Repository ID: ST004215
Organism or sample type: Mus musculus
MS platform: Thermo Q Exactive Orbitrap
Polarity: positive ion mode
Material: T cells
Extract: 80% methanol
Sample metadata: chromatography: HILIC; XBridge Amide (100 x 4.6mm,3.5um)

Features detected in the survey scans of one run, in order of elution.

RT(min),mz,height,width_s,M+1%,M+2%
8.96,306.129,1.9e4,15,-,-
8.99,186.149,3.3e5,20,10,-
8.99,126.091,2.6e4,73,-,-
8.99,183.149,2.4e4,34,-,-
8.99,257.233,2.3e4,10,-,-
9.01,74.096,5.4e5,36,-,-
9.01,204.134,6.0e4,17,-,-
9.04,80.948,8.5e4,46,-,-
9.04,187.144,4.6e4,66,-,-
9.04,162.899,3.5e4,37,-,-
9.04,152.143,3.4e4,32,-,-
9.04,83.063,3.0e4,7,-,-
9.04,208.133,2.6e4,31,-,-
9.04,192.039,2.3e4,46,-,-
9.04,213.113,2.1e4,10,-,-
9.04,82.945,2.1e4,14,-,-
9.07,160.901,2.0e5,43,-,-
9.07,78.956,1.6e5,54,-,-
9.07,269.186,7.6e4,20,-,-
9.07,206.966,5.8e4,14,-,-
9.07,98.919,5.5e4,63,-,-
9.07,222.940,3.9e4,12,-,-
9.07,232.190,3.6e4,10,-,-
9.07,247.166,3.1e4,24,-,-
9.07,180.987,3.0e4,54,-,-
9.07,121.974,2.7e4,61,-,-
9.07,233.078,2.7e4,19,-,-
9.07,237.123,2.6e4,24,-,-
9.07,217.104,2.5e4,14,-,-
9.07,183.061,2.5e4,59,-,-
9.07,210.123,2.5e4,58,-,-
9.07,237.978,2.2e4,27,-,-
9.10,96.922,1.9e5,56,-,-
9.10,218.943,1.8e5,44,-,-
9.10,132.108,1.7e5,277,-,-
9.10,327.263,1.3e5,20,-,-
9.10,223.165,1.1e5,17,-,-
9.10,176.875,8.3e4,41,-,-
9.10,132.119,7.8e4,19,-,-
9.10,234.917,6.2e4,32,-,-
9.10,135.003,4.3e4,49,-,-
9.10,138.919,4.1e4,44,-,-
9.10,106.098,2.5e4,14,-,-
9.10,136.914,2.4e4,25,-,-
9.13,132.097,3.6e5,31,-,-
9.13,94.930,1.7e5,46,-,-
9.13,106.082,1.1e5,8,-,-
9.13,122.946,8.5e4,66,-,-
9.13,118.082,7.8e4,31,-,-
9.13,481.337,6.8e4,15,-,-
9.13,89.083,3.7e4,14,-,-
9.13,212.139,3.1e4,17,-,-
9.13,112.076,2.8e4,39,-,-
9.13,245.149,2.8e4,65,-,-
9.13,212.163,2.2e4,14,-,-
9.13,206.092,1.9e4,8,-,-
9.15,106.090,1.2e5,19,-,-
9.15,237.180,4.2e4,12,-,-
9.15,220.941,2.6e4,41,-,-
9.18,132.084,8.4e4,20,-,-
9.18,166.093,4.0e4,36,-,-
9.18,206.048,3.7e4,10,-,-
9.18,144.081,3.2e4,198,-,-
9.18,110.096,2.3e4,32,-,-
9.18,178.972,2.2e4,7,-,-
9.18,213.087,2.0e4,26,-,-
9.18,196.108,2.0e4,24,-,-
9.18,104.053,1.9e4,14,-,-
9.21,132.066,2.3e5,324,-,-
9.21,106.090,1.1e5,7,-,-
9.21,122.964,7.2e4,46,-,-
9.21,161.993,3.6e4,44,-,-
9.21,106.074,3.2e4,14,-,-
9.21,222.005,2.9e4,49,-,-
9.21,304.113,2.4e4,8,-,-
9.21,125.042,2.0e4,19,-,-
9.24,144.042,8.4e4,19,-,-
9.24,114.893,6.5e4,46,-,-
9.24,62.982,3.9e4,75,-,-
9.24,178.873,2.7e4,15,-,-
9.24,242.175,2.5e4,36,-,-
9.27,271.201,4.1e5,22,15,-
9.27,106.089,7.4e4,20,-,-
9.27,219.151,4.2e4,14,-,-
9.27,106.971,2.7e4,59,-,-
9.27,130.123,2.1e4,29,-,-
9.30,257.185,1.6e5,24,12,-
9.30,104.118,2.6e4,17,-,-
9.30,200.894,2.2e4,31,-,-
9.30,118.101,2.2e4,15,-,-
9.32,144.927,1.8e5,42,-,-
9.32,186.995,7.6e4,42,-,-
9.32,128.954,7.2e4,43,-,-
9.32,152.888,3.8e4,37,-,-
9.32,170.854,3.1e4,37,-,-
9.32,203.102,2.7e4,43,-,-
9.32,218.860,2.4e4,32,-,-
9.32,227.081,2.0e4,26,-,-
9.32,184.133,1.9e4,22,-,-
9.35,104.992,3.9e5,61,-,-
